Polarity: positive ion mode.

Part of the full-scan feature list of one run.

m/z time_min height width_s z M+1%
218.974 1.34 4.5e3 14 - -
203.033 1.35 7.8e3 39 - -
255.942 1.36 8.8e3 6 - -
339.665 1.38 1.1e4 6 1 14
186.050 1.39 4.4e3 5 - -
255.942 1.42 5.7e3 2 - -
306.080 1.43 2.1e4 8 - -
368.051 1.43 5.1e3 6 - -
574.160 1.44 2.4e4 5 1 22
322.053 1.44 5.3e3 9 - -
369.011 1.44 5.0e3 7 - -
284.099 1.44 2.4e4 6 1 12
429.066 1.44 9.2e3 7 1 23
482.996 1.44 8.0e3 7 - -
218.148 1.44 4.9e3 3 - -
119.034 1.45 2.1e4 7 - -
269.086 1.45 1.2e4 4 - -
135.029 1.45 8.7e3 5 - -
159.027 1.45 2.3e4 8 - -
638.110 1.45 1.4e4 4 1 24
269.089 1.45 1.2e4 3 - -
621.120 1.45 1.2e4 4 1 34
222.040 1.45 9.4e3 5 2 20
237.989 1.45 8.9e3 6 - -
388.040 1.45 7.9e3 7 - -
205.022 1.45 7.4e3 6 1 25
216.017 1.45 6.3e3 6 - -
559.580 1.45 5.4e3 3 - -
556.147 1.45 4.2e3 3 - -
371.049 1.46 2.3e4 7 1 18
193.002 1.46 1.4e4 7 1 6
422.102 1.46 1.2e4 4 2 41
412.075 1.46 1.0e4 7 - -
154.020 1.46 1.0e4 7 2 14
370.029 1.46 9.5e3 7 - -
337.061 1.46 7.5e3 7 - -
229.152 1.46 8.4e3 6 - -
163.028 1.46 4.1e3 3 - -
499.987 1.46 4.0e3 5 - -
279.089 1.47 5.6e3 3 - -
231.907 1.48 4.8e3 3 - -
255.945 1.49 6.6e3 3 - -
272.933 1.50 4.2e3 4 - -
77.038 1.52 1.8e4 2 - -
318.877 1.52 1.4e4 2 - -
198.938 1.52 1.3e4 1 - -
188.918 1.52 1.2e4 2 - -
231.908 1.52 1.2e4 8 - -
220.873 1.52 1.2e4 3 - -
100.111 1.52 1.2e4 1 - -
86.960 1.52 5.4e3 2 - -
390.576 1.52 5.1e3 2 - -
428.003 1.52 4.6e3 3 - -
255.942 1.53 8.6e3 4 - -
273.951 1.54 1.2e4 3 - -
255.945 1.55 8.2e3 3 - -
236.995 1.55 4.1e3 3 - -
173.078 1.64 1.7e4 5 - -
231.904 1.64 4.9e3 3 - -
218.974 1.64 4.7e3 13 - -
272.933 1.69 5.0e3 6 - -
290.945 1.70 8.9e3 110 - -
128.019 1.71 2.4e4 88 - -
203.033 1.71 1.0e4 17 - -
220.023 1.72 7.5e3 20 - -
187.055 1.72 6.3e3 55 - -
162.006 1.74 4.7e3 72 - -
218.151 1.74 1.3e4 23 - -
231.907 1.74 5.4e3 9 - -
160.987 1.75 1.5e4 159 - -
118.121 1.75 1.1e4 24 1 9
79.017 1.75 8.9e3 54 - -
293.072 1.75 4.7e3 6 1 14
195.965 1.76 4.3e3 5 - -
273.955 1.76 1.4e4 37 - -
123.053 1.76 9.2e3 2 - -
134.117 1.77 1.4e4 8 - -
310.673 1.81 7.2e3 3 - -
413.896 1.81 7.0e3 3 3 61
310.925 1.81 6.3e3 3 - -
285.667 1.82 5.0e3 2 - -
412.255 1.82 4.6e3 3 1 35
417.204 1.82 5.2e3 2 2 43
455.175 1.83 4.2e3 3 - -
195.960 1.84 4.1e3 11 - -
351.164 1.85 7.0e3 2 2 39
309.665 1.86 5.4e3 2 - -
504.191 1.86 4.6e3 3 - -
280.674 1.86 1.5e4 2 - -
167.012 1.86 1.0e4 24 - -
299.646 1.86 5.5e3 2 - -
124.086 1.86 4.6e3 5 - -
271.667 1.87 8.6e3 2 - -
346.031 1.87 6.5e3 2 - -
327.057 1.87 4.8e3 2 - -
126.990 1.87 4.5e3 30 - -
247.163 1.87 4.3e3 3 - -
355.039 1.87 7.0e3 2 2 21
112.049 1.87 5.6e3 3 - -
542.067 1.87 4.8e3 2 1 20
152.056 1.88 1.3e4 3 - -
354.030 1.88 6.9e3 2 2 30
245.058 1.88 6.2e3 4 - -
669.104 1.88 4.5e3 2 1 25
322.690 1.89 7.5e3 2 2 29
479.577 1.89 4.9e3 2 2 45
493.291 1.89 5.6e3 2 2 44
738.369 1.89 4.0e3 2 - -
204.036 1.90 5.2e3 3 - -
431.705 1.90 4.7e3 1 2 41
434.212 1.90 2.2e4 2 2 42
118.064 1.90 2.1e4 3 - -
149.059 1.90 1.9e4 3 1 10
302.460 1.90 1.4e4 2 3 38
120.336 1.90 1.3e4 1 - -
91.054 1.90 1.0e4 2 1 10
102.046 1.90 1.0e4 2 - -
486.284 1.90 9.5e3 2 2 45
267.029 1.90 9.3e3 2 - -
453.186 1.90 8.0e3 2 2 44
333.991 1.90 7.9e3 2 - -
369.110 1.90 7.6e3 2 1 20
119.071 1.90 7.5e3 3 - -
243.554 1.90 6.7e3 3 - -
93.069 1.90 6.6e3 3 - -
77.037 1.90 6.0e3 3 - -
302.001 1.90 5.6e3 3 - -
497.277 1.90 5.6e3 3 2 51
445.203 1.90 5.3e3 2 2 42
234.059 1.90 4.2e3 2 - -
456.193 1.91 6.7e3 3 2 37
491.244 1.91 5.5e3 1 3 48
315.844 1.91 4.9e3 2 3 56
281.113 1.92 4.8e3 3 - -
319.135 1.92 4.3e3 3 - -
461.729 1.93 8.4e3 2 - -
461.477 1.93 8.4e3 2 - -
320.094 1.93 5.8e3 2 - -
385.340 1.93 5.0e3 3 - -
425.547 1.93 9.0e3 2 3 65
244.165 1.93 8.3e3 2 - -
266.150 1.93 4.1e3 1 - -
483.273 1.94 7.9e3 2 - -
417.822 1.94 6.4e3 3 - -
417.618 1.94 6.1e3 2 - -
357.246 1.94 4.8e3 2 - -
126.993 1.94 4.4e3 6 - -
231.904 1.94 4.9e3 3 - -
274.165 1.94 4.5e3 1 - -
346.822 1.94 4.3e3 2 - -
341.862 1.95 1.2e4 2 3 54
216.194 1.95 1.0e4 2 - -
325.170 1.95 7.3e3 3 3 55
500.754 1.95 6.0e3 2 2 65
323.071 1.95 5.4e3 2 2 29
522.020 1.95 4.9e3 3 2 42
418.019 1.95 4.8e3 3 - -
360.511 1.95 4.3e3 2 - -
240.102 1.96 1.5e4 3 1 18
347.865 1.96 1.0e4 2 3 63
262.083 1.96 7.6e3 2 - -
521.293 1.96 4.5e3 2 - -
319.492 1.96 4.4e3 3 - -
301.071 1.96 4.0e3 9 - -
129.978 1.96 4.1e3 16 - -
348.845 1.97 1.2e4 3 3 54
312.169 1.97 8.9e3 2 3 40
136.061 1.97 7.3e3 3 - -
269.482 1.97 7.1e3 2 3 46
306.160 1.97 5.6e3 2 - -
353.191 1.97 5.0e3 3 2 51
574.127 1.97 9.3e3 2 - -
403.718 1.97 8.9e3 2 - -
467.750 1.97 5.7e3 2 2 56
306.542 1.97 5.4e3 2 - -
423.165 1.97 4.6e3 2 2 39
522.765 1.97 4.3e3 2 - -
404.195 1.98 1.7e4 2 1 17
314.128 1.98 1.5e4 2 - -
341.206 1.98 8.5e3 3 2 45
316.666 1.98 5.2e3 2 2 48
258.159 1.98 5.1e3 2 - -
408.222 1.98 1.6e4 1 2 40
350.212 1.98 1.1e4 3 2 53
430.204 1.98 7.9e3 2 2 40
320.160 1.98 5.7e3 3 - -
377.140 1.98 5.3e3 2 - -
590.122 1.98 5.1e3 2 - -
266.160 1.99 5.1e3 2 - -
239.966 1.99 4.6e3 32 - -
255.945 2.00 1.2e4 20 - -
291.164 2.00 6.8e3 2 - -
397.172 2.00 4.1e3 2 - -
305.689 2.00 8.6e3 3 - -
427.194 2.00 5.2e3 3 1 20
414.731 2.01 1.1e4 2 - -
546.806 2.01 6.2e3 2 2 74
382.206 2.01 4.4e3 3 - -
377.522 2.01 4.4e3 2 3 63
198.939 2.02 1.8e4 1 - -
188.919 2.02 1.4e4 1 - -
88.021 2.02 1.3e4 1 - -
318.877 2.02 1.2e4 2 - -
100.112 2.02 1.2e4 1 - -
231.907 2.02 1.0e4 16 - -
77.037 2.02 9.5e3 2 - -
558.281 2.02 6.6e3 1 - -
101.950 2.02 6.5e3 16 - -
280.094 2.02 6.2e3 3 - -
216.950 2.02 4.6e3 1 - -
302.675 2.02 1.4e4 2 2 40
272.933 2.02 6.8e3 19 - -
505.269 2.02 4.0e3 2 - -
332.194 2.03 1.2e4 2 - -
118.122 2.03 6.4e3 23 - -
291.651 2.03 5.5e3 2 - -
273.176 2.03 5.4e3 2 - -
445.276 2.03 5.4e3 2 - -
302.122 2.03 4.5e3 3 - -
406.663 2.03 4.2e3 2 - -
315.678 2.04 1.4e4 2 2 40
348.103 2.04 1.1e4 2 - -
430.228 2.04 4.5e3 1 - -
353.198 2.04 7.1e3 2 2 48
169.045 2.04 4.4e3 162 - -
319.135 2.05 1.1e4 5 - -
246.646 2.05 9.0e3 2 - -
187.097 2.05 6.6e3 1 - -
257.975 2.05 6.4e3 10 - -
202.013 2.05 5.4e3 36 - -
176.553 2.05 4.6e3 115 - -
218.151 2.06 6.9e3 4 - -
479.212 2.06 8.2e3 2 2 41
154.990 2.06 6.4e3 93 - -
501.195 2.06 6.0e3 2 - -
232.927 2.06 5.8e3 13 - -
490.205 2.07 1.4e4 2 2 34
295.127 2.07 7.9e3 2 1 14
370.211 2.07 6.9e3 2 - -
218.974 2.07 4.8e3 6 - -
547.226 2.07 1.5e4 2 1 17
558.217 2.07 1.0e4 2 2 49
536.234 2.07 7.3e3 2 2 52
360.201 2.08 7.0e3 2 - -
525.242 2.08 5.7e3 2 2 51
290.168 2.08 4.6e3 1 - -
434.236 2.08 7.2e3 2 2 49
547.721 2.08 6.3e3 2 2 40
439.558 2.08 4.5e3 3 - -
427.141 2.09 9.0e3 2 - -
425.249 2.09 8.4e3 2 1 26
300.688 2.09 6.7e3 3 - -
172.309 2.10 2.5e4 2 - -
255.945 2.10 1.1e4 6 - -
422.690 2.10 7.6e3 2 2 48
543.271 2.10 4.6e3 2 - -
510.257 2.10 4.4e3 2 - -
521.289 2.10 1.4e4 2 2 62
554.260 2.10 1.3e4 2 2 58
331.136 2.10 7.5e3 2 1 14
348.538 2.10 7.3e3 1 - -
360.511 2.10 6.8e3 2 3 57
364.683 2.10 5.4e3 2 2 38
220.117 2.11 2.3e4 2 - -
650.249 2.11 1.9e4 2 - -
302.623 2.11 1.6e4 2 2 31
495.254 2.11 1.3e4 2 - -
566.294 2.11 1.3e4 2 1 29
363.578 2.11 1.3e4 2 2 28
688.197 2.11 9.8e3 2 1 22
185.023 2.11 9.3e3 43 - -
672.233 2.11 9.1e3 2 1 29
336.616 2.11 7.7e3 2 2 52
438.232 2.11 6.7e3 2 - -
383.023 2.11 5.5e3 2 - -
242.100 2.11 8.2e3 2 - -
499.937 2.11 7.6e3 2 3 77
355.587 2.11 4.7e3 2 - -
370.706 2.11 4.1e3 2 - -
375.208 2.12 1.6e4 2 2 35
375.457 2.12 1.3e4 2 - -
306.511 2.12 8.4e3 2 3 52
262.130 2.13 1.8e4 2 - -
272.933 2.13 6.9e3 9 - -
453.558 2.13 9.8e3 2 3 81
202.013 2.13 5.0e3 56 - -
335.920 2.13 4.4e3 2 - -
384.113 2.14 9.7e3 2 - -
397.219 2.15 9.2e3 2 3 76
315.191 2.15 5.8e3 2 3 50
315.717 2.15 5.5e3 2 2 37
126.990 2.15 5.0e3 47 - -
779.333 2.15 4.4e3 2 1 33
325.667 2.15 1.5e4 2 2 36
409.142 2.15 1.1e4 2 2 41
139.018 2.15 9.5e3 158 - -
273.955 2.15 8.8e3 6 - -
423.145 2.15 7.2e3 2 2 55
247.128 2.15 7.1e3 2 - -
327.932 2.15 5.1e3 2 - -
390.172 2.15 4.0e3 2 - -
257.975 2.16 6.2e3 27 - -
688.819 2.16 5.5e3 2 2 64
507.255 2.16 4.0e3 2 - -
444.893 2.16 4.2e3 2 3 67
267.173 2.17 4.5e3 2 - -
506.261 2.17 2.3e4 2 - -
632.825 2.17 1.7e4 2 2 40
632.573 2.17 1.3e4 2 2 90
422.220 2.17 1.2e4 2 - -
506.861 2.17 1.1e4 2 - -
422.053 2.17 7.8e3 2 3 92
455.230 2.17 6.2e3 2 3 61
350.222 2.17 5.5e3 2 - -
514.053 2.17 5.2e3 2 - -
642.307 2.17 4.4e3 2 - -
365.148 2.18 1.8e4 2 3 47
550.222 2.18 8.0e3 2 2 56
301.132 2.18 6.0e3 2 - -
243.133 2.18 5.8e3 3 - -
507.063 2.18 4.4e3 3 - -
528.242 2.18 2.0e4 2 2 53
547.215 2.18 1.6e4 2 2 49
539.231 2.18 9.2e3 2 2 55
305.519 2.18 8.3e3 2 3 45
218.151 2.18 7.3e3 15 - -
302.120 2.18 6.8e3 2 - -
542.105 2.18 5.9e3 2 - -
442.276 2.18 5.7e3 3 1 26
457.771 2.18 5.4e3 2 - -
353.531 2.18 4.8e3 2 3 83
497.207 2.19 8.6e3 2 - -
541.901 2.19 7.4e3 1 - -
451.585 2.19 6.8e3 3 3 105
419.216 2.19 6.0e3 2 3 65
463.580 2.19 5.5e3 2 3 59
207.110 2.19 1.4e4 1 - -
380.633 2.19 5.5e3 2 - -
464.212 2.19 4.4e3 1 - -
331.507 2.20 1.4e4 2 3 53
498.248 2.20 9.0e3 1 - -
498.494 2.20 8.4e3 2 - -
389.199 2.20 4.6e3 2 - -
504.762 2.20 6.0e3 2 2 56
416.152 2.20 5.5e3 2 - -
496.754 2.20 5.5e3 2 - -
257.502 2.20 5.3e3 2 - -
505.008 2.20 5.2e3 2 - -
336.629 2.20 4.8e3 2 - -
129.979 2.20 4.6e3 14 - -
236.999 2.20 4.5e3 8 - -
456.899 2.21 1.7e4 2 3 67
296.659 2.21 6.8e3 2 - -
397.969 2.21 6.3e3 2 - -
297.169 2.22 1.8e4 2 2 31
232.154 2.22 1.4e4 3 - -
224.097 2.22 1.4e4 2 - -
176.047 2.22 1.3e4 2 - -
102.037 2.22 8.5e3 1 - -
124.075 2.22 7.3e3 2 - -
191.117 2.22 6.1e3 2 - -
247.128 2.22 5.0e3 2 - -
398.215 2.22 4.2e3 2 - -
262.130 2.22 4.0e3 2 - -
380.465 2.22 8.2e3 2 2 32
380.714 2.22 6.8e3 2 1 22
244.165 2.22 4.3e3 2 - -
329.942 2.23 1.7e4 2 2 32
630.343 2.23 1.5e4 2 1 31
256.459 2.23 1.5e4 3 3 40
330.194 2.23 1.3e4 2 - -
356.205 2.23 1.2e4 2 2 34
439.586 2.23 8.2e3 2 3 67
395.175 2.23 4.9e3 3 - -
762.406 2.23 4.4e3 3 - -
751.410 2.23 4.3e3 1 - -
729.412 2.23 2.3e4 2 1 31
860.397 2.23 2.1e4 2 1 39
376.207 2.23 1.9e4 2 2 39
431.079 2.23 1.7e4 1 - -
431.419 2.23 1.3e4 2 - -
213.160 2.23 8.6e3 2 - -
452.685 2.23 7.8e3 2 2 42
295.131 2.23 6.6e3 2 - -
573.286 2.23 6.6e3 2 - -
436.228 2.23 6.6e3 2 - -
438.639 2.23 5.3e3 2 - -
430.226 2.23 5.0e3 2 - -
185.164 2.23 4.5e3 2 - -
295.461 2.23 4.3e3 2 - -
460.667 2.24 4.8e3 2 - -
294.119 2.24 4.4e3 2 - -
398.532 2.24 4.4e3 1 - -
472.253 2.24 4.3e3 3 - -
664.247 2.24 1.6e4 3 2 66
629.746 2.24 1.3e4 2 1 37
427.543 2.24 1.2e4 2 3 66
613.773 2.24 1.0e4 2 2 51
299.884 2.24 9.3e3 2 - -
392.859 2.24 8.6e3 2 - -
